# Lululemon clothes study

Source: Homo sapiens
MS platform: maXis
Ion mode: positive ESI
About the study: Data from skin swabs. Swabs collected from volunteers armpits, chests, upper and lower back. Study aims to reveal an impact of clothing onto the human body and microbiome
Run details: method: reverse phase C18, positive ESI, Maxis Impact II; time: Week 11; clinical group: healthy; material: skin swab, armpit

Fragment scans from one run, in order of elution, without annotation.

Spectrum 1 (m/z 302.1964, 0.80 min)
# ++++ over 50%
102.0922, 302.1960
# ++ 4 to 15%
143.0071, 160.9937, 183.1073, 196.0504, 202.0913, 214.0662, 255.0160, 276.0683

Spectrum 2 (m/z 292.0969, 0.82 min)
# ++++ over 50%
292.0979
# +++ 15 to 50%
132.0640, 134.0432, 160.0605, 220.0724, 230.0530, 248.0716, 274.0989
# ++ 4 to 15%
230.0950, 272.1681

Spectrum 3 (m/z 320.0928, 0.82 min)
# ++++ over 50%
276.0663, 320.0932
# +++ 15 to 50%
230.0587, 248.0729, 258.0524
# ++ 4 to 15%
118.9947, 189.1198, 277.0677, 286.1418, 302.1107

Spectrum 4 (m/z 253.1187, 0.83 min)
# ++++ over 50%
253.1179
# +++ 15 to 50%
139.0505, 196.0982, 235.0065
# ++ 4 to 15%
97.0657, 123.0542, 131.0739, 166.1207, 170.0814, 237.1054

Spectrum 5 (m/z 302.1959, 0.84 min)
# ++++ over 50%
302.1975
# +++ 15 to 50%
102.0924
# ++ 4 to 15%
97.0874, 113.0597, 124.1191, 133.0973, 157.0850, 183.1064, 200.1459, 258.0566

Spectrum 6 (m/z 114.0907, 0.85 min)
# ++++ over 50%
114.0916
# +++ 15 to 50%
97.0638

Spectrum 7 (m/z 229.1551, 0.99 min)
# ++++ over 50%
149.0579
# +++ 15 to 50%
138.0522, 141.0943, 144.0906, 151.0624, 174.0389, 210.1454, 211.0982, 213.1469, 229.1529

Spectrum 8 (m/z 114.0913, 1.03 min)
# ++++ over 50%
114.0921
# +++ 15 to 50%
97.0637

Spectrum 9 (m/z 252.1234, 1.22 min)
# ++++ over 50%
206.1201, 207.2079, 252.1237
# +++ 15 to 50%
99.1168, 101.0613, 112.0748, 135.1010, 141.1651, 166.1205, 190.9781

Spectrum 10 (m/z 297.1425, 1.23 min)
# ++++ over 50%
297.1441
# +++ 15 to 50%
93.0717, 125.0948, 130.0475, 138.9732, 139.0483, 153.0883, 157.0835, 187.0275, 191.0910

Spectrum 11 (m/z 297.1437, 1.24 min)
# ++++ over 50%
297.1430
# +++ 15 to 50%
114.0890, 139.0251, 167.0795, 169.9724, 191.0803, 208.9837, 215.1052, 246.9886, 279.2377

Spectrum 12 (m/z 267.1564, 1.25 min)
# ++++ over 50%
267.1596
# +++ 15 to 50%
121.0302, 137.1366, 151.0380, 166.0925, 173.1573, 193.0177, 209.1564, 221.0131, 244.0211

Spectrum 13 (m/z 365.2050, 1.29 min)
# ++++ over 50%
188.0695, 205.0962
# +++ 15 to 50%
146.0572, 183.1002, 189.0536, 223.1077
# ++ 4 to 15%
165.0522, 166.0998, 208.0686, 220.0986

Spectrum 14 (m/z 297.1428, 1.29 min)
# ++++ over 50%
183.1001, 297.1424
# +++ 15 to 50%
114.0914, 139.0497, 157.0884, 212.1213, 215.0346, 249.1805, 295.1173, 295.1652

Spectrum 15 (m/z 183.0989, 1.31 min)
# ++++ over 50%
183.0993
# ++ 4 to 15%
123.0404, 123.0920, 127.0290, 137.0572, 141.9661, 155.1082, 159.9706, 165.0940, 177.9861

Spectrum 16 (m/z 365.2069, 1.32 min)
# ++++ over 50%
188.0694, 205.0978
# +++ 15 to 50%
146.0358, 233.0779
# ++ 4 to 15%
178.0366, 183.0958, 189.0803, 206.0992, 272.0695, 335.1230

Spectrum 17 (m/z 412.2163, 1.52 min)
# ++++ over 50%
183.1003, 412.2212
# +++ 15 to 50%
101.0635, 104.0564, 171.0855, 181.1002, 183.1357, 219.0723, 230.1262, 233.0811

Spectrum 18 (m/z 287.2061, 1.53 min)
# ++++ over 50%
287.2090
# +++ 15 to 50%
114.0890, 116.0715, 130.1000, 138.9617, 159.0769, 159.1321, 182.1490, 252.1747, 268.2725

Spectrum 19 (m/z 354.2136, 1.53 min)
# ++++ over 50%
354.2154
# +++ 15 to 50%
139.1190, 157.0788, 178.0792, 221.1612, 248.1730, 276.1912, 285.0246, 310.0614
# ++ 4 to 15%
156.0771

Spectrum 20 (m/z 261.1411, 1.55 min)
# ++++ over 50%
86.0639, 125.0593, 132.1047, 151.0722, 159.1773, 191.0390, 225.1127, 227.1300, 243.0328, 245.0895

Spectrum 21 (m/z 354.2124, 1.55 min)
# ++++ over 50%
354.2120
# +++ 15 to 50%
139.0472, 143.1050, 171.0698, 181.0683, 183.0959, 207.0649, 221.1603, 223.1029, 225.0489

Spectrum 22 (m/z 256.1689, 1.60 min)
# ++++ over 50%
196.1331, 239.1473
# +++ 15 to 50%
97.0304, 109.1033, 129.0504, 152.1585, 163.0781, 213.0364, 227.0969, 239.1103

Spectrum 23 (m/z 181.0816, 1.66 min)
# ++++ over 50%
181.0809
# +++ 15 to 50%
159.9697
# ++ 4 to 15%
124.1123, 125.0437, 134.0938, 141.0493, 142.0610, 147.1111, 151.1186, 175.1229

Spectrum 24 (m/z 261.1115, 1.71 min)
# ++++ over 50%
132.0996, 245.0931, 261.1115
# +++ 15 to 50%
101.0655, 169.0285, 174.8174, 225.1510, 227.1089, 227.1650, 243.1538

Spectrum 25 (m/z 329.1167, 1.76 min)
# ++++ over 50%
179.0483
# +++ 15 to 50%
121.0652, 133.0667, 149.0591, 151.0749, 162.0215, 249.1779, 329.1125
# ++ 4 to 15%
162.1158, 174.1098

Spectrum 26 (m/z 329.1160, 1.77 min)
# ++++ over 50%
162.0214, 179.0484
# +++ 15 to 50%
105.0705, 121.0669, 133.0656, 151.0799, 299.0931, 329.1172
# ++ 4 to 15%
165.1059, 200.1008

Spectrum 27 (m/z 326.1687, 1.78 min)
# ++++ over 50%
326.1709
# +++ 15 to 50%
156.0775, 179.0518
# ++ 4 to 15%
95.0496, 98.9763, 109.0389, 124.0881, 168.0902, 246.0943, 318.1757

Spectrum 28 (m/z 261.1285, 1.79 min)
# ++++ over 50%
261.1278
# +++ 15 to 50%
95.0923, 103.0613, 127.1189, 130.9395, 165.1315, 196.1457, 225.1476, 227.1329, 244.1603

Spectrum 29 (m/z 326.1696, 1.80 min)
# ++++ over 50%
326.1705
# +++ 15 to 50%
162.0231
# ++ 4 to 15%
114.0926, 120.9843, 137.0714, 153.0640, 156.1021, 174.1101, 179.0507, 198.0899

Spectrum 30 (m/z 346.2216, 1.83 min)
# ++++ over 50%
346.2231
# +++ 15 to 50%
120.0791, 123.1176, 145.0486, 172.0586, 175.1273, 176.1182, 183.0937, 226.0601, 328.1856

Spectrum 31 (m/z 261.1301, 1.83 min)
# ++++ over 50%
261.1281
# +++ 15 to 50%
93.0431, 143.1100, 159.0996, 181.0843, 200.1348, 207.1368, 225.1179, 226.1499, 242.1150

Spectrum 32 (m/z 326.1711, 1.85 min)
# ++++ over 50%
326.1707
# ++ 4 to 15%
109.0679, 110.0687, 110.0854, 124.0970, 133.0537, 156.0753, 213.1559, 234.1802, 292.1290

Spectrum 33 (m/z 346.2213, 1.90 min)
# ++++ over 50%
346.2234
# +++ 15 to 50%
102.0928
# ++ 4 to 15%
102.0781, 123.1176, 128.0276, 174.0101, 175.1178, 259.0551, 289.1038, 293.1773

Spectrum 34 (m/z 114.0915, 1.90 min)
# ++++ over 50%
114.0918
# ++ 4 to 15%
97.0717

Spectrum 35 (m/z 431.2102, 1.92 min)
# ++++ over 50%
257.1491, 275.1593
# +++ 15 to 50%
111.0798, 129.0714, 147.0742, 221.0402, 240.1271, 243.0653, 289.1404, 415.1189

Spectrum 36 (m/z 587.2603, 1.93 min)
# ++++ over 50%
312.1871, 313.1130
# +++ 15 to 50%
266.1884, 276.1739, 311.1573, 313.0750, 313.1915, 314.1043, 315.1856, 455.2444

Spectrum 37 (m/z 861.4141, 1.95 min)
# ++++ over 50%
587.2558
# +++ 15 to 50%
165.0364, 183.0409, 268.0936, 275.1590, 329.1033, 347.2297, 373.1092, 501.1819, 588.2648

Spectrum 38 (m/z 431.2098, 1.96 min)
# ++++ over 50%
257.1486
# +++ 15 to 50%
111.0810, 130.0486, 183.0397, 201.0545, 245.0826, 258.1523, 269.0783, 275.1599, 355.0920

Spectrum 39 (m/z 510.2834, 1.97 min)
# ++++ over 50%
257.1487, 275.1579
# +++ 15 to 50%
111.0798, 147.0753, 236.1228, 258.1606, 276.1674
# ++ 4 to 15%
84.0453, 297.1324, 313.1212

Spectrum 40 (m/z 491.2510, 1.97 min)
# ++++ over 50%
257.1475, 275.1623
# +++ 15 to 50%
111.0748, 129.0683, 130.0498, 173.0500, 195.0868, 227.1746, 263.1011, 489.2643

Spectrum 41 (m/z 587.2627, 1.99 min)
# ++++ over 50%
311.1578, 313.1169
# +++ 15 to 50%
220.0458, 257.1471, 281.1142, 312.1853, 314.1148, 315.1126, 327.1252, 587.2559

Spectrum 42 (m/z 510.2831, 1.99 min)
# ++++ over 50%
257.1519, 275.1586
# +++ 15 to 50%
111.0827, 122.0223, 129.0712, 175.0992, 236.1334, 276.1585, 371.7026
# ++ 4 to 15%
222.1127

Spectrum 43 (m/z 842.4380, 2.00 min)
# ++++ over 50%
275.1600, 297.1418, 587.2596
# +++ 15 to 50%
257.1503, 571.2962, 588.2643
# ++ 4 to 15%
240.1236, 276.1631, 373.1033, 501.1887

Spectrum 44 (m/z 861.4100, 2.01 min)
# ++++ over 50%
587.2546
# +++ 15 to 50%
275.1605, 313.1156, 329.1143, 501.1846, 588.2660
# ++ 4 to 15%
344.2150, 355.0912, 373.1075, 587.3293

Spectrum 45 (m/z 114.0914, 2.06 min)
# ++++ over 50%
114.0918
# ++ 4 to 15%
97.1052

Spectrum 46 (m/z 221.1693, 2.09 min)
# ++++ over 50%
102.0935, 221.1699
# +++ 15 to 50%
123.0409, 123.1195, 127.0739, 131.0830, 151.0770, 175.1098, 185.0232, 185.1207

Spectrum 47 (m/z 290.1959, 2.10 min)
# ++++ over 50%
290.1969
# +++ 15 to 50%
139.0392
# ++ 4 to 15%
85.0296, 123.0448, 145.0512, 147.0422, 165.0550, 207.0639, 271.1649
# + up to 4%
213.1071

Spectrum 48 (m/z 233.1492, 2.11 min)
# ++++ over 50%
233.1502
# +++ 15 to 50%
154.1243, 155.1049
# ++ 4 to 15%
85.0379, 122.0599, 151.0786, 197.1176, 215.2046, 216.1639, 217.1048

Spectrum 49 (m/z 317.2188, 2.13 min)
# ++++ over 50%
317.2153
# +++ 15 to 50%
116.0703, 189.1362, 195.0975, 204.0546
# ++ 4 to 15%
159.0750, 170.0475, 172.1079, 187.0412, 231.1469

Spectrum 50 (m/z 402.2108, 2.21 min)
# ++++ over 50%
202.1076, 402.2123
# +++ 15 to 50%
174.1098, 228.1116, 233.0870, 252.0403, 257.2169, 265.1372, 400.1277, 400.2142

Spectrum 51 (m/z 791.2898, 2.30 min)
# ++++ over 50%
313.1230
# +++ 15 to 50%
179.0489, 314.1237
# ++ 4 to 15%
91.0543, 117.0694, 135.0800, 136.0821, 162.0214, 181.0477, 315.1231

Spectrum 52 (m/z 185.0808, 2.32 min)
# ++++ over 50%
185.0831
# +++ 15 to 50%
84.0821, 95.0847, 100.0453, 112.0436, 122.0998, 153.0561, 154.0623, 158.0040, 169.0834

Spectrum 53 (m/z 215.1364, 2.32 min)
# ++++ over 50%
215.1385
# ++ 4 to 15%
95.0854, 127.0742, 136.1150, 154.1230, 155.1105, 156.1147, 169.0808, 198.1537, 199.0939

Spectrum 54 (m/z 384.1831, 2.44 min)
# ++++ over 50%
207.1381
# +++ 15 to 50%
123.0799, 135.1152, 149.0943, 189.1256, 384.1826
# ++ 4 to 15%
95.0840, 161.1335, 252.1344, 286.2171

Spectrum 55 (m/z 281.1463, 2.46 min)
# ++++ over 50%
265.1369, 281.1433
# +++ 15 to 50%
99.0575, 120.0824, 124.0923, 139.0515, 150.0263, 198.1419, 201.0596, 238.0415

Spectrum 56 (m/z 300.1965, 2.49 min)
# ++++ over 50%
85.0324, 99.0675, 148.0887, 155.0979, 162.0850, 165.1290, 171.1064, 193.1174, 216.1199, 238.1463

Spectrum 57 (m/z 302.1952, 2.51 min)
# ++++ over 50%
302.1972
# +++ 15 to 50%
84.0379, 107.0857, 113.0237, 115.0418, 115.0760, 179.1092, 205.0468, 269.1435, 283.1636

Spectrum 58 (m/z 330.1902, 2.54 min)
# ++++ over 50%
330.1916
# +++ 15 to 50%
107.0495, 143.1097, 151.0730, 159.0798, 173.1236, 199.1498, 233.0809, 275.2089, 313.0772

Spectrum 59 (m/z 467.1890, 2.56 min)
# ++++ over 50%
467.1908
# +++ 15 to 50%
86.0952, 115.0413, 139.0291, 151.0281, 172.1133, 281.1372, 282.1337, 354.0599, 460.1578

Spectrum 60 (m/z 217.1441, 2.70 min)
# ++++ over 50%
217.1449
# ++ 4 to 15%
133.0168, 139.1048, 171.1088, 173.0818, 181.1135, 191.0720, 199.1019, 201.1120, 209.0283

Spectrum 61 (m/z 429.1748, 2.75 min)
# ++++ over 50%
251.1278
# +++ 15 to 50%
92.0602, 181.0906, 195.0733, 220.1051, 233.1165, 240.0902, 252.1271, 420.7103, 427.2614

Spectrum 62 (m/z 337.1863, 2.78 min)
# ++++ over 50%
337.1896
# +++ 15 to 50%
87.0421, 95.0826, 137.0107, 139.1119, 232.0727
# ++ 4 to 15%
188.0805, 231.0787, 238.0908, 239.1429

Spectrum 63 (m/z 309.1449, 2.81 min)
# ++++ over 50%
309.1445
# ++ 4 to 15%
135.0805, 139.0498, 140.0531, 167.0925, 169.1038, 251.1340, 291.1331
# + up to 4%
139.0744, 157.1038

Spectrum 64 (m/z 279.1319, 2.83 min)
# ++++ over 50%
279.1313
# +++ 15 to 50%
169.0580
# ++ 4 to 15%
152.0332, 152.0552, 189.0922, 243.1577
# + up to 4%
111.0862, 132.0743, 251.1052, 262.1460

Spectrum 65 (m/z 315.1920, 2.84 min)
# ++++ over 50%
147.0778, 297.1508, 297.1815, 298.1840, 315.1964
# +++ 15 to 50%
111.0786, 130.0496, 151.1234, 211.0758, 239.0533

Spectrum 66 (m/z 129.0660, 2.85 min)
# ++++ over 50%
129.0679
# +++ 15 to 50%
111.0485

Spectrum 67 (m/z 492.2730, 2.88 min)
# ++++ over 50%
492.2782
# +++ 15 to 50%
153.1233, 185.1266, 219.1021, 250.1498, 253.0822, 255.1608, 265.1432, 268.1524, 418.2108

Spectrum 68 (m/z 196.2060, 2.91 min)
# ++++ over 50%
196.2065
# ++ 4 to 15%
83.0462, 105.0686, 114.1322, 123.0831, 137.0948, 138.0665, 179.1037

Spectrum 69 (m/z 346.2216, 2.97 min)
# ++++ over 50%
137.0599
# +++ 15 to 50%
131.0515, 163.0764, 295.1353, 327.1575
# ++ 4 to 15%
133.0632, 149.0594, 203.1047, 311.1944, 328.1655

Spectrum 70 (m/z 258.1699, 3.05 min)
# ++++ over 50%
258.1693
# ++ 4 to 15%
99.0435, 145.1177, 169.1035, 181.1277, 186.1434, 194.1506, 221.1163, 225.1470, 228.1031

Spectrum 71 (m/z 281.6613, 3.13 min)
# ++++ over 50%
162.0210
# +++ 15 to 50%
81.0690, 86.0307, 99.0456, 101.0954, 165.0882, 179.0479, 183.1007, 184.1036, 246.1569

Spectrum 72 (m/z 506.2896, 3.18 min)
# ++++ over 50%
269.1747, 506.2881
# ++ 4 to 15%
130.0850, 167.1407, 181.0511, 181.1137, 185.1521, 222.1574, 270.1713, 289.1592

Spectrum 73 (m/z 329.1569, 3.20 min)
# ++++ over 50%
329.1567
# +++ 15 to 50%
211.0753
# ++ 4 to 15%
109.0637, 149.0584, 208.1437, 211.1328, 225.0935, 291.1966, 295.1501, 295.1938

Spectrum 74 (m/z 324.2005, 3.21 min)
# ++++ over 50%
81.0707, 99.0413, 139.1126, 143.0859, 155.0709, 264.1953, 282.1736, 305.1517, 307.1694
# +++ 15 to 50%
287.1227

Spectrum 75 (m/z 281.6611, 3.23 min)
# ++++ over 50%
107.0844, 162.0211, 179.0467
# +++ 15 to 50%
99.0851, 107.0523, 167.0663, 177.0332, 245.1532, 263.0816, 272.1938

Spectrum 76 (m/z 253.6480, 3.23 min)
# ++++ over 50%
162.0216
# +++ 15 to 50%
85.0322, 100.0429, 157.0759, 163.0902, 164.0741, 168.1414, 177.0571, 197.1170, 236.1278

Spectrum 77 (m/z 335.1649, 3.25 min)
# ++++ over 50%
162.0231, 333.2458, 335.1660
# +++ 15 to 50%
97.0264, 129.0570, 139.1126, 157.1226, 256.1566, 283.1544, 316.2066

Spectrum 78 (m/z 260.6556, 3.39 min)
# ++++ over 50%
76.0423, 144.0095, 162.0182
# +++ 15 to 50%
123.1136, 144.8444, 152.0699, 163.9816, 199.0791, 225.1476, 242.9952

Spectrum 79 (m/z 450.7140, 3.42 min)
# ++++ over 50%
104.1087, 173.0997, 184.0739, 226.1077, 233.0820, 258.1057, 265.1503, 286.1249, 295.6793, 435.2355

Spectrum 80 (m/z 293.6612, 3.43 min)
# ++++ over 50%
162.0225, 179.0492
# +++ 15 to 50%
85.0279, 116.0171
# ++ 4 to 15%
83.0848, 95.0850, 109.1016, 144.0098, 162.1123, 177.0352

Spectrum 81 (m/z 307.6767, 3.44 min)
# ++++ over 50%
179.0489
# +++ 15 to 50%
76.0236, 107.0524, 144.0098, 156.0105, 156.0795, 162.0226, 219.1606, 275.2069, 298.1998

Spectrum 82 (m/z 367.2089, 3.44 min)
# ++++ over 50%
367.2085
# +++ 15 to 50%
104.1051, 131.0876, 184.0756, 195.0448, 196.1344, 251.1244, 258.1076, 349.1938, 365.1890

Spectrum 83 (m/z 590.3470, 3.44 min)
# ++++ over 50%
590.3483
# +++ 15 to 50%
162.0232, 179.0468, 253.1424, 588.3165, 588.5212
# ++ 4 to 15%
186.1301, 255.1356, 353.2023, 408.2070

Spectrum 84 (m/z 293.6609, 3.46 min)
# ++++ over 50%
162.0211, 179.0484
# +++ 15 to 50%
116.0150, 127.0739, 144.0126, 181.1027, 205.1412, 213.0973, 274.1361, 275.1781

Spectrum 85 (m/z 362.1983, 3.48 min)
# ++++ over 50%
122.0279, 123.0803, 141.0905, 362.1986
# +++ 15 to 50%
95.0858, 142.0838, 312.2202, 325.2047, 344.1850
# ++ 4 to 15%
141.1132

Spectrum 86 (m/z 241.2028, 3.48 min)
# ++++ over 50%
241.2035
# +++ 15 to 50%
123.1173
# ++ 4 to 15%
140.1438
# + up to 4%
81.0701, 95.0852, 111.0842, 124.1197, 140.1119, 203.1287, 225.1574

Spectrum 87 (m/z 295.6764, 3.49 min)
# ++++ over 50%
85.0195, 133.0650, 135.1197, 137.0992, 179.0494, 253.1340, 259.2042, 276.1935, 277.1768, 294.1522

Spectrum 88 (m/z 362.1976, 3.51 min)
# ++++ over 50%
95.0847, 123.0850, 181.0478, 291.1958, 312.2138
# +++ 15 to 50%
107.0949, 122.0274, 143.1097, 164.0787, 297.1786

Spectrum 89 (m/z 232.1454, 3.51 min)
# ++++ over 50%
123.0832, 126.1059, 197.1179, 217.1052
# +++ 15 to 50%
135.0734, 151.0757, 173.0813, 178.1242, 203.0752, 215.1277

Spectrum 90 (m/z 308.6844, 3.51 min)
# ++++ over 50%
179.0478
# +++ 15 to 50%
93.0871, 153.0918, 162.0242, 173.1205, 204.0640, 244.1497, 269.0983, 307.1542, 308.6881

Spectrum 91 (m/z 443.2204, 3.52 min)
# ++++ over 50%
329.1164, 443.2209
# +++ 15 to 50%
330.1204
# ++ 4 to 15%
162.0180, 168.1034, 189.0336, 226.0910, 233.0798, 283.1186, 331.1125

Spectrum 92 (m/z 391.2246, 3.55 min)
# ++++ over 50%
374.1988, 391.2231
# +++ 15 to 50%
161.0975, 179.0467, 195.1037, 205.1236, 215.1313, 356.2252, 389.2289, 389.2674

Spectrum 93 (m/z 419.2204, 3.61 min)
# ++++ over 50%
107.0495, 223.1695, 419.2173
# +++ 15 to 50%
167.0721, 179.0488, 181.0558, 241.1774, 317.1100, 330.1100, 401.1525

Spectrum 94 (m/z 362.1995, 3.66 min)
# ++++ over 50%
122.0277, 141.0907, 362.2003
# +++ 15 to 50%
123.0794, 223.1705
# ++ 4 to 15%
123.0267, 124.0856, 142.0931, 167.0712, 343.2077

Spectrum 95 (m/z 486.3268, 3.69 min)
# ++++ over 50%
486.3312
# +++ 15 to 50%
103.0749, 147.1005, 195.0705, 340.2647, 356.6804, 469.2966, 483.2747, 484.2626, 484.2932

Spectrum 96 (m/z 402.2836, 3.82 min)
# ++++ over 50%
402.2851
# ++ 4 to 15%
135.1151, 145.0498, 163.1460, 173.1153, 199.1682, 204.1237, 205.1565, 223.1707, 369.2496

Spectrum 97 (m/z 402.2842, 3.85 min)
# ++++ over 50%
402.2844
# ++ 4 to 15%
85.0310, 145.0524, 167.0599, 184.0707, 189.1086, 199.1715, 367.2086, 387.2039, 400.2755

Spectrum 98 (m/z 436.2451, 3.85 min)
# ++++ over 50%
138.0190, 184.0728, 436.2436
# +++ 15 to 50%
104.1314, 180.0696, 185.0745, 198.1600, 247.0696, 434.2463, 434.2741

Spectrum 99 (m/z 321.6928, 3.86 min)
# ++++ over 50%
162.0214, 179.0485
# +++ 15 to 50%
85.0288, 116.0157, 144.0098, 162.1102, 181.0432, 233.1709, 284.1796, 321.6941

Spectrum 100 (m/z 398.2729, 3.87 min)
# ++++ over 50%
398.2747
# +++ 15 to 50%
103.0753
# ++ 4 to 15%
105.0868, 147.0995, 181.0814, 195.1039, 347.1838, 361.2746, 379.2450, 392.8593
